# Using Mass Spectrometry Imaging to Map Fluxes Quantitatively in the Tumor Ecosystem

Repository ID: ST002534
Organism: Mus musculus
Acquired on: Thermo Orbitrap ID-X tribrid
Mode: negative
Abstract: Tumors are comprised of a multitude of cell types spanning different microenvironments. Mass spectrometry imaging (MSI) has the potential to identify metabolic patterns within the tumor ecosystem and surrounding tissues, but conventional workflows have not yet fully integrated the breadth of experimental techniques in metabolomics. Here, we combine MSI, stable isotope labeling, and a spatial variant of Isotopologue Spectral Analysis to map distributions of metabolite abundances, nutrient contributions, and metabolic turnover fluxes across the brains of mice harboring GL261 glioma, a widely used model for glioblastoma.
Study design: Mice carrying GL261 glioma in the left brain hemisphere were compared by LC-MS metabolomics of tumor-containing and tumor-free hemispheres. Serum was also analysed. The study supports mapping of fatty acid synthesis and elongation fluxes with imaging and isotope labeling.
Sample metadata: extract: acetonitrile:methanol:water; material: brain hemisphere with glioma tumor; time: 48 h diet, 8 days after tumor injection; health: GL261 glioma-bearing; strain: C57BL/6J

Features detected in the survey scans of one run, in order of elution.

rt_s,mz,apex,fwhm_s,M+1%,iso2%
607,87.009,5.5e3,27,-,-
607,98.025,4.2e3,49,-,-
607,80.965,2.8e3,10,-,-
607,124.040,2.3e3,72,-,-
609,133.014,6.8e3,14,-,-
609,94.979,3.4e3,8,-,-
611,92.022,7.0e3,29,10,-
611,538.858,1.9e3,45,-,-
613,138.935,6.8e3,23,-,-
613,96.977,5.7e3,56,-,-
613,235.923,4.5e3,163,-,-
613,107.934,4.0e3,15,-,-
613,121.029,3.8e3,47,-,-
613,746.808,2.3e3,45,-,-
613,179.056,2.2e3,8,-,-
613,648.823,2.2e3,56,-,-
613,594.795,2.1e3,45,-,-
613,236.928,1.8e3,14,-,-
615,392.877,2.2e4,180,-,-
615,126.905,1.4e4,222,-,-
615,350.914,1.2e4,15,-,-
615,312.901,1.2e4,185,-,-
615,572.814,8.0e3,35,-,-
615,294.890,7.8e3,128,-,-
615,166.054,7.1e3,45,-,-
615,100.986,6.2e3,29,-,-
615,550.831,6.0e3,68,-,-
615,270.813,5.1e3,266,-,-
615,549.850,4.6e3,86,-,-
615,374.866,3.6e3,112,-,-
615,200.953,3.3e3,56,-,-
615,594.792,2.6e3,17,-,-
615,234.918,2.5e3,122,-,-
615,93.009,2.4e3,41,-,-
615,82.030,1.8e3,33,-,-
615,97.041,1.8e3,78,-,-
617,157.123,5.0e3,17,-,-
617,121.041,4.0e3,25,-,-
617,75.962,3.9e3,12,-,-
617,92.025,3.5e3,14,-,-
617,75.009,3.2e3,17,-,-
617,118.999,3.0e3,12,-,-
617,760.904,2.4e3,21,-,-
621,93.019,5.4e3,25,-,-
623,726.794,3.6e3,23,-,-
623,195.906,3.3e3,17,-,-
623,770.758,1.8e3,35,-,-
625,173.496,5.2e3,16,-,-
625,93.009,2.6e3,25,-,-
625,193.026,2.3e3,12,-,-
627,105.936,1.0e4,33,-,-
627,83.025,5.8e3,8,-,-
627,107.934,4.4e3,23,-,-
627,117.019,2.3e3,53,-,-
629,90.971,4.7e3,23,-,-
629,75.962,4.3e3,35,-,-
629,92.025,3.9e3,23,-,-
629,75.009,3.5e3,8,-,-
629,87.003,2.7e3,16,-,-
629,179.056,1.8e3,16,-,-
631,194.906,3.0e4,33,-,-
631,88.040,7.2e3,25,9,-
631,144.975,3.9e3,21,-,-
631,96.009,2.1e3,19,-,-
633,191.020,2.1e4,12,-,-
633,100.986,6.4e3,18,-,-
633,158.950,5.8e3,23,-,-
633,85.029,3.7e3,14,-,-
633,74.025,2.4e3,14,-,-
633,200.953,2.3e3,18,-,-
633,748.778,2.2e3,31,-,-
633,472.858,2.1e3,37,-,-
633,124.040,2.1e3,19,-,-
633,584.937,2.1e3,60,-,-
635,238.892,3.9e3,12,-,-
635,724.828,3.6e3,60,-,-
635,281.340,2.9e3,12,-,-
635,272.883,2.9e3,16,-,-
635,116.072,2.3e3,27,-,-
635,388.877,2.1e3,97,-,-
637,116.928,3.7e4,12,-,-
637,350.914,1.5e4,62,-,-
637,234.920,8.8e3,23,-,-
637,116.927,5.9e3,8,-,-
637,96.977,5.4e3,45,-,-
637,96.970,4.8e3,25,-,-
637,117.929,4.0e3,31,-,-
637,148.040,3.2e3,72,-,-
638,548.868,2.0e4,136,-,-
638,88.040,7.5e3,14,-,-
638,133.014,7.3e3,10,-,-
638,572.811,6.9e3,138,-,-
638,372.890,5.3e3,256,-,-
638,121.041,3.6e3,19,-,-
638,281.249,2.8e3,178,-,-
638,193.026,2.1e3,18,-,-
640,91.031,7.3e3,39,-,-
640,87.009,5.2e3,12,-,-
640,726.794,2.5e3,19,-,-
640,528.891,2.1e3,12,-,-
640,77.970,2.0e3,29,-,-
642,175.960,7.6e3,41,-,-
642,100.986,6.6e3,12,-,-
642,90.971,4.7e3,33,-,-
642,125.900,4.1e3,37,-,-
644,102.056,3.0e3,19,-,-
644,148.040,2.3e3,10,-,-
644,96.009,2.2e3,23,-,-
644,394.873,2.1e3,14,-,-
648,212.913,4.4e3,250,-,-
648,82.030,1.9e3,58,-,-
650,93.019,5.8e3,49,-,-
650,96.970,4.9e3,16,-,-
650,75.009,3.8e3,19,-,-
650,142.051,2.2e3,80,-,-
652,91.031,6.8e3,12,-,-
652,173.496,5.3e3,54,-,-
652,99.020,4.2e3,21,-,-
652,85.029,3.9e3,27,-,-
652,92.025,3.9e3,35,-,-
652,111.009,2.1e3,29,-,-
654,94.990,8.1e3,21,-,-
654,100.986,6.4e3,16,-,-
654,91.040,3.7e3,39,-,-
654,88.988,3.5e3,53,-,-
654,162.982,2.4e3,56,-,-
656,234.920,6.6e3,12,-,-
656,145.098,5.4e3,8,-,-
656,98.025,5.2e3,33,-,-
656,394.872,2.9e3,82,-,-
656,461.867,2.6e3,35,-,-
656,74.991,2.1e3,64,-,-
658,88.040,6.9e3,19,-,-
658,134.047,5.0e3,37,-,-
658,121.041,4.1e3,29,-,-
658,75.009,3.5e3,12,-,-
658,272.884,2.8e3,10,-,-
658,93.009,2.6e3,23,-,-
658,116.072,2.4e3,23,-,-
658,166.957,1.9e3,56,-,-
660,191.020,2.2e4,134,-,-
660,75.962,4.2e3,25,-,-
660,256.237,4.0e3,214,-,-
660,172.958,3.2e3,27,-,-
660,672.989,3.1e3,14,-,-
660,148.040,3.0e3,33,-,-
660,80.965,2.9e3,16,-,-
660,179.056,2.6e3,18,-,-
660,284.268,2.4e3,262,-,-
660,111.020,2.3e3,107,-,-
660,127.015,1.8e3,29,-,-
662,372.902,3.4e4,230,-,-
662,145.098,2.1e4,12,7,-
662,414.859,8.0e3,187,-,-
662,166.054,7.2e3,62,-,-
662,87.009,5.2e3,18,-,-
662,178.051,4.1e3,142,-,-
662,434.833,2.6e3,33,-,-
662,365.026,2.5e3,14,-,-
662,96.009,2.4e3,10,-,-
662,388.877,2.2e3,49,-,-
664,93.001,3.6e4,56,-,-
664,343.044,7.6e3,14,-,-
664,125.900,5.5e3,21,-,-
666,157.123,5.1e3,45,-,-
666,107.934,5.0e3,27,-,-
666,236.920,2.7e3,185,-,-
668,87.003,2.7e3,29,-,-
670,99.926,6.6e3,8,-,-
670,124.040,2.4e3,10,-,-
670,116.072,2.2e3,12,-,-
672,96.009,2.2e3,19,-,-
672,116.959,1.8e3,76,-,-
673,92.034,4.6e3,19,-,-
673,74.025,3.2e3,23,-,-
675,83.025,6.5e3,39,-,-
675,87.009,5.5e3,18,-,-
675,157.949,4.4e3,10,-,-
675,75.009,3.7e3,23,-,-
675,87.003,2.3e3,12,-,-
677,93.001,3.6e4,16,-,-
677,95.980,8.5e3,101,-,-
677,91.031,7.4e3,21,-,-
677,133.014,6.8e3,10,-,-
677,125.900,5.3e3,21,-,-
677,134.047,4.5e3,10,-,-
677,96.960,4.2e3,18,-,-
677,99.020,3.7e3,14,-,-
677,173.104,3.6e3,8,-,-
677,88.988,3.3e3,14,-,-
677,125.899,3.2e3,14,-,-
677,594.793,3.1e3,154,-,-
677,116.072,1.9e3,10,-,-
679,252.934,1.8e4,222,-,-
679,131.082,2.6e3,8,-,-
679,571.830,2.2e3,6,-,-
679,124.040,1.9e3,12,-,-
679,94.001,1.8e3,10,-,-
681,103.039,2.9e4,10,-,-
681,107.934,5.1e3,17,-,-
681,121.029,3.0e3,35,-,-
681,162.982,2.5e3,23,-,-
683,116.928,3.5e4,14,-,-
683,194.906,3.4e4,8,-,-
683,94.980,3.0e4,19,-,-
683,116.927,5.9e3,8,-,-
683,272.883,4.5e3,16,-,-
683,117.929,3.7e3,8,-,-
683,154.947,3.6e3,150,-,-
685,92.034,2.9e4,27,-,-
685,173.104,2.4e4,8,20,-
685,234.920,8.0e3,41,-,-
685,125.900,5.7e3,27,-,-
685,134.047,4.6e3,21,-,-
687,92.022,8.9e3,76,-,-
687,96.977,5.5e3,33,-,-
687,93.019,4.8e3,10,-,-
687,85.030,4.4e3,68,-,-
687,75.962,4.0e3,8,-,-
687,148.040,3.1e3,16,-,-
687,129.019,1.9e3,43,-,-
689,131.083,8.7e3,16,8,-
689,94.990,7.2e3,37,-,-
689,87.003,2.7e3,15,-,-
689,77.970,2.2e3,41,-,-
689,87.045,2.1e3,53,-,-
689,101.061,2.0e3,119,-,-
691,83.025,6.8e3,14,-,-
691,157.123,5.8e3,25,-,-
691,158.950,5.1e3,47,-,-
691,200.953,2.7e3,27,-,-
691,179.056,2.4e3,25,-,-
693,93.001,3.6e4,14,-,-
693,87.009,5.2e3,19,-,-
693,75.009,3.2e3,12,-,-
693,117.019,2.5e3,31,-,-
693,129.056,2.2e3,45,-,-
695,88.040,6.7e3,17,9,-
695,173.495,5.4e3,41,-,-
695,107.934,5.2e3,14,-,-
695,93.019,4.9e3,12,-,-
695,96.009,2.3e3,21,-,-
695,116.072,2.1e3,21,-,-
697,88.988,3.5e3,19,-,-
699,133.014,7.9e3,21,-,-
699,100.986,7.1e3,10,-,-
699,608.883,4.0e3,97,-,-
699,178.051,3.7e3,14,-,-
699,93.009,2.1e3,14,-,-
699,127.897,1.9e3,8,-,-
699,115.040,1.8e3,45,-,-
701,94.990,5.9e3,6,-,-
701,83.025,5.8e3,8,-,-
701,192.023,2.8e3,14,-,-
701,87.003,2.2e3,33,-,-
701,74.991,2.1e3,18,-,-
701,142.051,2.0e3,27,-,-
703,91.021,4.2e3,16,-,-
703,99.020,3.6e3,25,-,-
703,148.040,3.0e3,12,-,-
703,75.009,2.7e3,8,-,-
703,114.936,2.0e3,51,-,-
705,116.035,2.1e3,23,-,-
705,124.040,2.0e3,25,-,-
707,230.914,4.0e3,179,-,-
707,760.901,3.2e3,23,-,-
707,96.960,2.8e3,35,-,-
707,584.938,2.4e3,47,-,-
707,94.993,2.3e3,23,-,-
707,746.813,2.2e3,64,-,-
707,567.884,2.2e3,21,-,-
707,117.019,2.1e3,8,-,-
707,127.897,2.0e3,14,-,-
707,135.045,1.9e3,31,-,-
708,350.914,1.1e4,29,-,-
708,76.969,8.5e3,12,-,-
708,133.014,7.1e3,14,-,-
708,166.054,6.6e3,35,-,-
708,144.975,4.6e3,90,-,-
708,80.965,3.2e3,56,-,-
708,388.868,2.4e3,92,-,-
708,166.957,1.8e3,12,-,-
710,91.021,3.1e4,16,-,-
710,90.971,5.2e3,14,-,-
710,124.040,3.0e3,21,-,-
710,101.023,2.5e3,119,-,-
712,101.024,1.8e4,205,-,-
712,107.934,4.9e3,29,-,-
712,75.009,3.8e3,47,-,-
712,192.023,2.6e3,33,-,-
712,179.056,2.2e3,37,-,-
712,111.020,1.8e3,45,-,-
714,549.851,3.3e3,37,-,-
714,96.009,2.1e3,21,-,-
716,92.034,2.8e4,18,-,-
716,83.025,5.8e3,16,-,-
716,96.977,5.2e3,29,-,-
716,74.025,3.1e3,35,-,-
718,94.990,6.8e3,60,-,-
718,162.982,3.0e3,37,-,-
720,724.832,3.2e3,54,-,-
722,116.928,1.0e4,10,-,-
722,87.009,5.8e3,14,-,-
722,157.123,5.2e3,25,-,-
722,90.971,4.7e3,10,-,-
722,99.020,3.9e3,19,-,-
724,178.051,3.1e3,8,-,-
724,121.029,2.7e3,33,-,-
726,95.980,7.9e3,31,-,-
726,83.025,6.5e3,10,-,-
726,82.030,2.0e3,51,-,-
726,87.045,1.8e3,49,-,-
728,91.031,7.4e3,49,-,-
728,90.971,4.8e3,10,-,-
728,98.025,4.7e3,49,-,-
728,92.025,4.4e3,12,-,-
728,130.087,3.7e3,10,-,-
728,93.009,2.9e3,18,-,-
730,93.001,3.7e4,43,-,-
730,92.034,2.7e4,12,-,-
730,88.040,7.4e3,14,-,-
730,99.926,4.7e3,8,-,-
730,75.962,4.5e3,25,-,-
730,162.982,1.9e3,12,-,-
730,77.970,1.9e3,29,-,-
732,200.953,2.7e3,84,-,-
732,142.051,2.0e3,43,-,-
734,234.920,7.7e3,31,-,-
734,148.040,3.3e3,35,-,-
734,93.009,2.0e3,22,-,-
736,88.040,6.1e3,8,-,-
736,158.950,5.4e3,21,-,-
736,178.051,4.7e3,70,-,-
736,171.139,1.8e3,39,-,-
738,107.934,5.9e3,8,-,-
738,98.025,4.3e3,14,-,-
738,91.040,4.2e3,131,-,-
738,96.009,2.2e3,10,-,-
738,94.001,1.9e3,99,-,-
738,111.009,1.8e3,80,-,-
740,92.022,8.8e3,16,-,-
740,133.014,6.8e3,10,-,-
740,83.025,6.7e3,14,-,-
740,88.988,2.7e3,16,-,-
740,215.937,2.3e3,21,-,-
742,112.986,1.5e4,377,-,-
742,176.961,8.3e3,27,-,-
742,95.980,7.4e3,12,-,-
742,166.054,7.0e3,21,-,-
742,87.009,6.1e3,12,-,-
742,157.949,4.8e3,21,-,-
742,116.072,2.7e3,78,-,-
742,135.045,2.4e3,20,-,-
742,115.040,1.8e3,23,-,-
744,90.028,9.9e3,90,-,-
744,100.986,8.0e3,60,-,-
744,374.879,7.2e3,92,-,-
744,93.019,5.5e3,47,-,-
744,157.123,5.0e3,21,-,-
744,144.975,4.7e3,21,-,-
744,90.971,4.7e3,20,-,-
744,235.954,2.7e3,47,-,-
744,96.009,2.7e3,25,-,-
744,124.040,2.3e3,23,-,-
744,114.936,2.2e3,10,-,-
746,96.977,5.3e3,43,-,-
746,130.087,3.6e3,23,-,-
746,102.056,3.1e3,10,-,-
746,74.025,2.3e3,18,-,-
746,192.023,2.1e3,16,-,-
746,746.815,1.9e3,35,-,-
746,111.009,1.8e3,16,-,-
747,330.911,1.1e4,185,-,-
747,107.934,6.8e3,14,-,-
747,175.960,6.6e3,41,-,-
747,87.009,6.4e3,10,-,-
747,394.872,3.6e3,94,-,-
747,77.970,2.1e3,37,-,-
747,116.959,2.0e3,16,-,-
747,194.869,1.8e3,64,-,-
749,128.035,1.4e4,310,10,-
749,99.926,8.8e3,8,-,-
749,550.831,4.0e3,88,-,-
749,96.960,3.4e3,59,-,-
749,121.029,2.6e3,21,-,-
749,218.921,2.5e3,51,-,-
753,117.929,9.1e3,12,-,-
753,195.906,6.4e3,10,-,-
753,75.962,4.9e3,14,-,-
753,275.882,1.8e3,10,-,-
755,91.021,3.8e4,21,-,-
755,94.980,3.4e4,20,-,-
755,234.920,9.3e3,14,-,-
755,91.031,6.5e3,25,-,-
755,94.991,6.3e3,45,-,-
755,92.034,5.4e3,18,-,-
755,94.993,4.5e3,8,-,-
755,179.056,2.0e3,18,-,-
757,76.970,3.9e4,12,-,-
757,90.971,5.1e3,8,-,-
